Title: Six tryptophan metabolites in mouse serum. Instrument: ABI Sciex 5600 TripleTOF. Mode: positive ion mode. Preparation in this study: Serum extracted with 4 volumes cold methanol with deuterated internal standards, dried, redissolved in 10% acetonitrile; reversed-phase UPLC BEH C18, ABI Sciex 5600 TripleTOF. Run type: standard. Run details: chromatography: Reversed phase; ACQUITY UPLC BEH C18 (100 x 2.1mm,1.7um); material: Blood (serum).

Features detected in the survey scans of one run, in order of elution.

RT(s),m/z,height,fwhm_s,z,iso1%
200,186.9811,9.6e1,31,-,-
200,261.1291,8.9e1,29,-,-
200,136.9238,8.9e1,31,-,-
200,267.9006,7.8e1,24,-,-
200,245.0799,7.2e1,24,-,-
200,217.8609,7.0e1,12,-,-
200,271.2627,6.9e1,24,-,-
200,331.8130,6.6e1,19,-,-
200,200.0977,5.9e1,21,-,-
200,283.8271,5.8e1,14,-,-
202,208.9438,5.0e2,43,-,-
202,313.1607,3.2e2,38,-,-
202,337.2270,3.0e2,21,-,-
202,251.1872,2.3e2,12,-,-
202,429.2458,1.9e2,12,-,-
202,415.2274,1.8e2,14,-,-
202,191.9372,1.5e2,14,-,-
202,160.9632,1.4e2,33,-,-
202,129.0525,1.3e2,14,-,-
202,146.9374,1.3e2,7,-,-
202,265.8597,1.2e2,10,-,-
202,119.0871,1.2e2,78,-,-
202,193.9240,1.1e2,24,-,-
202,140.9943,1.0e2,31,-,-
202,257.1003,9.4e1,26,-,-
202,95.9735,9.2e1,33,-,-
202,382.7884,9.2e1,24,-,-
202,511.3491,7.9e1,40,-,-
202,272.9445,5.8e1,21,-,-
204,330.8486,4.5e1,10,-,-
207,210.9274,8.9e1,14,-,-
207,247.8923,8.4e1,31,-,-
207,183.9298,7.8e1,29,-,-
207,185.9257,5.7e1,26,-,-
209,161.9726,1.3e2,24,-,-
209,234.9443,7.4e1,24,-,-
209,157.9665,5.3e1,24,-,-
212,194.1180,9.8e2,14,-,-
212,316.1795,1.6e2,7,-,-
212,123.0800,1.5e2,14,-,-
212,176.9823,1.2e2,48,-,-
212,299.1104,1.2e2,12,-,-
212,185.9228,1.1e2,26,-,-
212,392.8187,9.8e1,24,-,-
212,302.1674,9.3e1,33,-,-
212,258.1396,8.6e1,36,-,-
212,184.9257,8.0e1,21,-,-
212,304.8918,8.0e1,55,-,-
212,135.9448,7.6e1,38,-,-
212,214.1156,6.7e1,19,-,-
212,69.0444,6.3e1,81,-,-
212,66.0187,5.0e1,14,-,-
212,437.2793,4.8e1,14,-,-
214,313.1432,3.4e2,12,-,-
214,234.0966,3.1e2,7,-,-
214,239.0904,2.2e2,52,-,-
214,172.9774,2.1e2,12,-,-
214,286.1362,1.7e2,19,-,-
214,141.0693,1.7e2,19,-,-
214,91.0145,1.5e2,14,-,-
214,355.0714,1.4e2,33,-,-
214,308.2054,1.2e2,21,-,-
214,341.0953,1.1e2,24,-,-
214,295.8526,8.4e1,24,-,-
214,505.3396,8.2e1,24,-,-
214,174.9544,8.0e1,81,-,-
214,129.9336,6.9e1,26,-,-
214,241.2526,5.7e1,12,-,-
214,345.1923,5.5e1,21,-,-
214,211.0583,5.3e1,14,-,-
216,178.1217,2.9e2,7,-,-
216,214.9151,6.7e1,81,-,-
216,68.9818,5.4e1,45,-,-
219,122.0962,1.7e2,14,-,-
219,459.2548,1.0e2,24,-,-
221,271.0336,1.7e2,10,-,-
221,328.1156,1.3e2,14,-,-
221,241.0699,9.2e1,40,-,-
221,141.9355,8.8e1,29,-,-
221,533.3267,8.4e1,10,-,-
221,279.1808,7.4e1,33,-,-
221,426.3095,7.1e1,12,-,-
221,54.4969,5.9e1,43,-,-
223,255.0590,1.1e3,33,-,-
223,297.1057,3.6e2,12,-,-
223,303.8849,3.1e2,10,-,-
223,415.2327,2.8e2,7,-,-
223,489.3039,2.8e2,24,-,-
223,187.0709,1.3e2,33,-,-
223,233.0768,6.7e1,14,-,-
223,107.9506,4.5e1,17,-,-
226,296.8615,8.3e1,45,-,-
226,212.0538,6.5e1,19,-,-
226,83.0610,4.9e1,24,-,-
226,225.9132,4.6e1,21,-,-
228,217.1054,7.5e2,12,-,-
228,360.2078,9.4e1,31,-,-
228,288.9195,7.4e1,33,-,-
228,213.0773,6.9e1,48,-,-
228,301.1402,6.7e1,24,-,-
228,177.9490,6.0e1,48,-,-
228,179.1062,5.3e1,14,-,-
228,205.0865,4.6e1,21,-,-
231,409.2805,2.5e2,112,-,-
231,332.2157,1.0e2,31,-,-
231,230.8899,8.2e1,62,-,-
231,219.8996,7.8e1,19,-,-
231,316.1841,7.1e1,21,-,-
231,226.9084,6.8e1,55,-,-
231,214.1125,6.4e1,67,-,-
231,272.8776,6.4e1,19,-,-
231,361.2335,4.0e1,19,-,-
233,110.9599,1.8e2,12,-,-
233,517.2987,1.5e2,31,-,-
233,55.0112,1.4e2,21,-,-
233,369.1963,1.2e2,12,-,-
233,279.1622,1.0e2,52,-,-
233,445.2426,9.6e1,36,-,-
233,330.1988,9.4e1,21,-,-
233,123.9657,8.0e1,40,-,-
233,253.9086,7.9e1,24,-,-
233,73.5316,6.5e1,33,-,-
233,179.0685,6.5e1,33,-,-
233,113.0592,6.3e1,38,-,-
233,132.9646,5.6e1,33,-,-
233,66.0193,3.9e1,17,-,-
235,256.0615,2.4e2,10,-,-
235,279.0940,1.9e2,26,-,-
235,511.3428,1.9e2,10,-,-
235,172.9565,1.7e2,12,-,-
235,410.2760,1.3e2,21,-,-
235,138.9734,1.3e2,43,-,-
235,183.9272,1.3e2,50,-,-
235,336.1294,1.3e2,36,-,-
235,181.9245,1.2e2,24,-,-
235,281.0485,1.2e2,12,-,-
235,355.1117,1.1e2,14,-,-
235,146.9351,9.0e1,31,-,-
235,390.2533,7.8e1,14,-,-
235,246.8612,7.8e1,24,-,-
235,237.9402,7.6e1,17,-,-
235,121.0650,7.6e1,17,-,-
235,209.9438,7.2e1,17,-,-
235,167.0694,6.4e1,26,-,-
235,220.1809,5.9e1,36,-,-
235,94.9650,5.8e1,33,-,-
235,285.8814,5.0e1,12,-,-
240,55.0076,2.6e2,33,-,-
240,293.8514,1.5e2,21,-,-
240,525.3603,9.2e1,17,-,-
242,191.9361,7.9e1,24,-,-
242,307.0846,6.7e1,50,-,-
242,265.8612,6.1e1,19,-,-
242,120.9681,5.4e1,36,-,-
242,314.1663,4.5e1,14,-,-
242,121.9691,3.6e1,17,-,-
245,429.2455,1.3e2,26,-,-
245,184.9235,8.8e1,21,-,-
245,279.8612,6.1e1,21,-,-
245,52.0055,6.0e1,26,-,-
245,315.1426,5.8e1,33,-,-
245,151.0749,5.4e1,24,-,-
245,158.0035,5.3e1,12,-,-
247,206.0448,8.1e2,7,-,-
247,185.0799,4.2e2,10,-,-
247,395.2635,2.8e2,21,1,36
247,102.0910,2.4e2,12,-,-
247,255.1209,2.1e2,76,-,-
247,111.9682,1.7e2,14,-,-
247,302.1656,1.5e2,14,-,-
247,193.1197,1.5e2,10,-,-
247,200.0975,1.3e2,26,-,-
247,225.9127,1.3e2,21,-,-
247,165.0903,1.2e2,21,-,-
247,483.3539,1.1e2,55,-,-
247,139.0743,9.7e1,45,-,-
247,221.1527,9.4e1,40,-,-
247,135.9256,8.1e1,52,-,-
247,436.3410,7.9e1,59,-,-
247,223.9882,5.7e1,57,-,-
247,78.9984,4.1e1,48,-,-
250,366.0923,7.3e1,33,-,-
252,363.0771,5.7e1,29,-,-
252,259.1149,5.3e1,21,-,-
254,209.0778,9.3e1,17,-,-
254,141.9351,7.1e1,36,-,-
254,223.0930,5.6e1,14,-,-
254,277.8610,5.2e1,26,-,-
257,195.1208,1.3e2,21,-,-
257,245.0778,9.1e1,38,-,-
257,140.9954,9.0e1,17,-,-
257,304.8916,8.8e1,31,-,-
257,158.1546,8.7e1,36,-,-
257,111.0799,5.4e1,33,-,-
257,135.0793,4.4e1,33,-,-
259,475.2885,1.7e2,93,-,-
259,301.1417,1.3e2,40,-,-
259,299.1125,1.1e2,14,-,-
259,181.0833,1.1e2,52,-,-
259,179.1072,7.4e1,31,-,-
259,243.0842,6.8e1,21,-,-
259,235.1696,6.1e1,26,-,-
259,276.1175,5.0e1,21,-,-
259,167.0694,4.9e1,26,-,-
261,261.1312,5.7e2,7,-,-
261,370.1222,1.3e2,12,-,-
261,275.1115,1.0e2,21,-,-
261,130.9337,6.2e1,38,-,-
261,352.2368,4.7e1,14,-,-
264,171.0991,1.6e2,10,-,-
264,315.1529,1.6e2,12,-,-
264,195.0995,1.2e2,14,-,-
264,186.9800,8.8e1,26,-,-
264,374.2238,6.6e1,14,-,-
264,219.8961,6.4e1,31,-,-
264,83.0593,6.2e1,17,-,-
264,109.1005,6.0e1,14,-,-
264,193.9210,6.0e1,17,-,-
266,483.3486,7.1e1,31,-,-
266,215.0896,6.4e1,50,-,-
269,157.0836,9.8e2,10,-,-
269,183.1002,1.7e2,14,-,-
269,271.1146,1.4e2,36,-,-
269,414.2714,9.7e1,62,-,-
269,272.1551,7.9e1,19,-,-
269,160.9633,7.7e1,17,-,-
269,135.9457,6.3e1,26,-,-
269,76.4859,4.3e1,19,-,-
271,149.0756,5.2e2,7,-,-
271,194.0748,5.1e2,7,-,-
271,367.2693,3.1e2,36,1,27
271,167.9177,2.1e2,10,-,-
271,369.1950,1.9e2,10,-,-
271,247.8945,1.8e2,10,-,-
271,108.9617,1.8e2,12,-,-
271,193.0814,1.8e2,14,-,-
271,337.2217,1.6e2,19,-,-
271,426.3122,1.6e2,19,-,-
271,239.0875,1.4e2,40,-,-
271,109.9438,1.3e2,19,-,-
271,387.1999,1.2e2,71,-,-
271,134.0816,1.2e2,17,-,-
271,228.0883,1.1e2,40,-,-
271,80.0491,1.1e2,69,-,-
271,338.2218,9.2e1,17,-,-
271,157.9671,7.9e1,36,-,-
271,143.1052,7.5e1,19,-,-
271,234.0995,6.3e1,26,-,-
271,244.1276,5.9e1,21,-,-
273,190.0503,1.1e3,7,-,-
273,313.1419,1.8e2,38,-,-
273,302.1668,1.6e2,21,-,-
273,384.3110,1.6e2,43,-,-
273,445.2772,1.5e2,24,-,-
273,296.8610,1.4e2,26,-,-
273,336.1315,1.3e2,12,-,-
273,237.8677,1.0e2,26,-,-
273,151.1114,1.0e2,74,-,-
273,278.8937,8.9e1,48,-,-
273,136.9264,8.6e1,21,-,-
273,390.2536,7.7e1,38,-,-
273,533.3270,7.1e1,50,-,-
273,117.9592,6.9e1,43,-,-
273,313.2358,6.5e1,14,-,-
273,211.0579,5.6e1,26,-,-
273,184.9623,5.3e1,21,-,-
276,181.0850,1.5e2,17,-,-
276,123.9639,9.1e1,119,-,-
276,385.2229,8.1e1,36,-,-
276,177.0897,5.9e1,38,-,-
278,432.2653,7.4e1,36,-,-
278,511.3482,7.2e1,14,-,-
278,315.1425,4.3e1,17,-,-
280,393.2987,1.6e2,21,-,-
280,445.2438,1.0e2,21,-,-
280,336.1260,9.8e1,14,-,-
280,331.8145,8.3e1,14,-,-
280,193.0853,8.0e1,26,-,-
280,360.2073,7.6e1,14,-,-
280,327.0797,7.6e1,50,-,-
280,297.0839,6.6e1,29,-,-
280,454.3046,6.5e1,24,-,-
280,121.9686,6.3e1,24,-,-
280,216.1273,5.9e1,24,-,-
280,101.9645,5.4e1,33,-,-
280,219.1740,4.5e1,19,-,-
283,185.1148,6.0e2,7,-,-
283,114.0907,4.6e2,10,-,-
283,255.0590,4.4e2,14,-,-
283,392.2878,4.2e2,10,-,-
283,285.2792,3.6e2,10,-,-
283,358.1987,3.0e2,10,-,-
283,131.9676,2.7e2,10,-,-
283,183.0615,1.9e2,10,-,-
283,245.0779,1.9e2,14,-,-
283,429.2429,1.7e2,17,-,-
283,169.0841,1.6e2,10,-,-
283,219.8965,9.9e1,38,-,-
283,89.5063,9.5e1,21,-,-
283,191.1041,6.5e1,38,-,-
285,316.1818,9.1e1,50,-,-
285,245.0982,8.6e1,33,-,-
288,55.0082,2.9e2,24,-,-
288,225.1111,1.7e2,19,-,-
288,209.0784,1.0e2,40,-,-
288,355.0711,6.7e1,26,-,-
290,341.0938,8.9e1,74,-,-
290,253.1033,5.0e1,17,-,-
292,241.8864,1.4e2,36,-,-
292,351.1008,7.1e1,24,-,-
292,214.9160,6.7e1,21,-,-
292,272.8801,6.3e1,19,-,-
292,107.9501,5.9e1,31,-,-
292,125.0952,4.3e1,12,-,-
295,305.1587,1.1e3,7,-,-
295,359.2042,4.3e2,40,-,-
295,201.0765,2.7e2,12,-,-
295,294.8660,2.6e2,10,-,-
295,251.1849,2.5e2,10,-,-
295,153.0531,2.3e2,10,-,-
295,453.3061,1.7e2,50,-,-
295,171.0644,1.6e2,14,-,-
295,129.0531,1.6e2,12,-,-
295,215.0883,1.5e2,10,-,-
295,186.9803,1.4e2,17,-,-
295,547.3480,1.1e2,57,-,-
295,155.0021,1.1e2,24,-,-
295,517.2981,1.1e2,29,-,-
295,352.2379,9.9e1,21,-,-
295,98.9834,9.3e1,33,-,-
295,363.0787,8.9e1,17,-,-
295,330.1972,8.5e1,45,-,-
295,308.2091,8.2e1,17,-,-
295,214.1136,7.7e1,71,-,-
295,193.1233,6.5e1,48,-,-
295,109.0999,6.1e1,14,-,-
297,319.1368,2.4e2,17,-,-
297,448.2968,7.5e1,24,-,-
297,279.1593,4.8e1,14,-,-
297,298.8562,4.4e1,24,-,-
299,207.0623,1.1e2,38,-,-
299,468.3259,6.9e1,12,-,-
299,157.9669,5.9e1,45,-,-
302,253.1792,6.6e1,21,-,-
302,210.9350,6.4e1,14,-,-
304,223.0943,1.6e2,21,-,-
304,820.8710,1.4e2,14,-,-
304,279.0926,1.3e2,40,-,-
304,167.0690,1.0e2,24,-,-
304,183.9290,7.5e1,12,-,-
304,184.9591,6.5e1,29,-,-
304,70.0122,4.6e1,21,-,-
307,130.1589,8.6e2,10,-,-
307,279.0956,4.7e2,19,-,-
307,126.9643,4.0e2,31,-,-
307,197.0787,3.5e2,102,-,-
307,447.2938,3.0e2,21,-,-
307,129.0521,2.8e2,10,-,-
307,293.1965,2.6e2,14,-,-
307,82.0136,1.8e2,10,-,-
307,67.8029,1.7e2,29,-,-
307,178.1213,1.6e2,7,-,-
307,213.0735,1.5e2,24,-,-
307,209.9416,1.5e2,17,-,-
307,415.2349,1.3e2,36,-,-
307,390.2542,1.3e2,45,-,-
307,371.3163,1.3e2,31,-,-
307,151.0736,9.6e1,21,-,-
307,174.9544,8.6e1,33,-,-
307,214.9117,7.6e1,19,-,-
309,275.1629,1.0e2,114,-,-
309,69.0085,9.0e1,33,-,-
309,288.9185,7.3e1,24,-,-
309,137.0585,4.4e1,14,-,-
311,369.1960,1.5e2,45,-,-
311,316.1803,1.4e2,26,-,-
311,226.9523,8.0e1,50,-,-
311,91.0536,5.1e1,69,-,-
311,151.1108,4.9e1,43,-,-
314,483.3523,1.4e2,24,-,-
314,223.9899,1.4e2,19,-,-
314,341.0973,1.2e2,19,-,-
314,117.9590,1.0e2,29,-,-
314,67.5219,9.6e1,31,-,-
314,237.8643,8.0e1,40,-,-
314,379.0345,7.9e1,19,-,-
314,234.0973,7.6e1,40,-,-
314,169.0848,5.8e1,48,-,-
316,313.1616,5.5e2,14,-,-
316,425.3122,2.5e2,26,-,-
316,184.0579,2.1e2,24,-,-
316,287.1466,1.9e2,17,-,-
316,153.0899,1.9e2,12,-,-
316,139.9643,1.8e2,21,-,-
316,329.1578,1.6e2,50,-,-
316,229.1042,1.6e2,10,-,-
316,261.1299,1.6e2,21,-,-
316,348.8865,1.5e2,19,-,-
316,253.9082,1.4e2,19,-,-
316,144.9847,1.4e2,21,-,-
